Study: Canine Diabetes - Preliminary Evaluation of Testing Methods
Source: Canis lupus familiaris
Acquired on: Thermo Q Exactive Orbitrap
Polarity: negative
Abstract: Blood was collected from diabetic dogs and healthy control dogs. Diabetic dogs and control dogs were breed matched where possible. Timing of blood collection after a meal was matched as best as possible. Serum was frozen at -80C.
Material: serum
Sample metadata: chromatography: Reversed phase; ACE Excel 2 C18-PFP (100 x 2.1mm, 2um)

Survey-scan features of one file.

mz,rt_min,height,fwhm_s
120.0205,0.05,4.1e5,1
123.0314,0.05,3.7e5,1
128.0104,0.05,3.4e5,1
125.0471,0.05,3.2e5,1
108.0204,0.05,3.1e5,1
122.0474,0.05,2.8e5,1
143.0363,0.05,2.7e5,1
119.0251,0.05,2.2e5,1
148.0266,0.05,1.6e5,1
124.0153,0.05,1.3e5,2
126.9051,0.05,1.0e5,1
165.9060,0.05,5.2e5,1
123.9022,0.05,4.6e5,1
121.0157,0.05,4.3e5,2
119.0364,0.05,4.0e5,1
120.0568,0.05,3.9e5,1
135.0315,0.05,3.6e5,1
125.9000,0.05,2.8e5,1
133.0521,0.05,2.6e5,2
134.0474,0.05,2.6e5,1
148.0517,0.05,2.5e5,1
90.0094,0.05,2.4e5,1
200.0440,0.05,2.3e5,1
94.0044,0.05,2.3e5,1
188.0328,0.05,1.7e5,1
199.0487,0.05,1.6e5,1
202.0484,0.05,1.5e5,1
187.0376,0.05,1.4e5,1
172.0630,0.05,1.4e5,1
173.0582,0.05,1.2e5,1
96.0201,0.05,1.0e5,2
179.0572,0.05,1.0e5,1
160.0629,0.05,1.0e5,1
212.0438,0.05,1.0e5,1
186.0534,0.05,9.7e4,1
187.0625,0.05,8.5e4,1
197.0297,0.05,8.3e4,1
189.0782,0.05,8.2e4,1
214.0596,0.05,7.5e4,1
201.0532,0.05,6.8e4,1
134.8948,0.06,6.6e5,1
109.0407,0.06,6.4e5,1
163.8976,0.06,6.3e5,1
174.8872,0.06,6.2e5,1
802.5605,0.06,5.4e5,1
157.0520,0.06,4.3e5,1
163.0627,0.06,3.8e5,1
132.0568,0.06,3.6e5,1
110.0360,0.06,3.6e5,2
150.9416,0.06,3.4e5,1
84.9508,0.06,2.7e5,1
828.5759,0.06,2.6e5,1
311.2957,0.06,2.6e5,1
171.0677,0.06,2.4e5,1
159.0676,0.06,2.3e5,1
149.9945,0.06,2.2e5,1
165.0413,0.06,2.2e5,1
203.9376,0.06,2.1e5,1
850.5596,0.06,2.1e5,1
240.9286,0.06,2.0e5,1
826.5611,0.06,1.8e5,1
186.0785,0.06,1.7e5,1
123.0565,0.06,1.6e5,1
848.5448,0.06,1.5e5,1
374.9067,0.06,1.4e5,1
82.0406,0.06,1.3e5,1
150.0671,0.06,1.3e5,1
800.5459,0.06,1.3e5,1
175.0623,0.06,1.2e5,1
198.0785,0.06,1.2e5,1
162.9825,0.06,1.2e5,1
104.0253,0.06,1.1e5,1
184.0632,0.06,1.1e5,1
134.0724,0.06,1.1e5,1
162.0674,0.06,9.9e4,1
138.0673,0.06,8.9e4,1
173.0830,0.06,8.0e4,1
202.0736,0.06,7.1e4,1
177.0781,0.06,7.1e4,1
115.9208,0.06,5.6e5,1
114.9339,0.06,5.5e5,1
146.9233,0.06,3.4e5,1
384.9353,0.06,3.0e5,1
118.9270,0.06,2.7e5,1
99.9255,0.06,2.4e5,1
194.9242,0.06,1.9e5,1
328.9037,0.06,1.5e5,1
129.9758,0.06,1.5e5,1
148.9188,0.06,1.5e5,1
114.9898,0.06,1.4e5,1
452.9230,0.06,1.3e5,1
216.8536,0.06,1.2e5,1
252.9035,0.06,1.1e5,1
396.8913,0.06,1.0e5,1
141.9239,0.06,9.3e4,1
310.8621,0.06,7.0e4,1
102.9328,0.06,6.7e4,1
132.8680,0.07,6.3e5,1
134.8655,0.07,6.2e5,1
258.9157,0.07,6.1e5,1
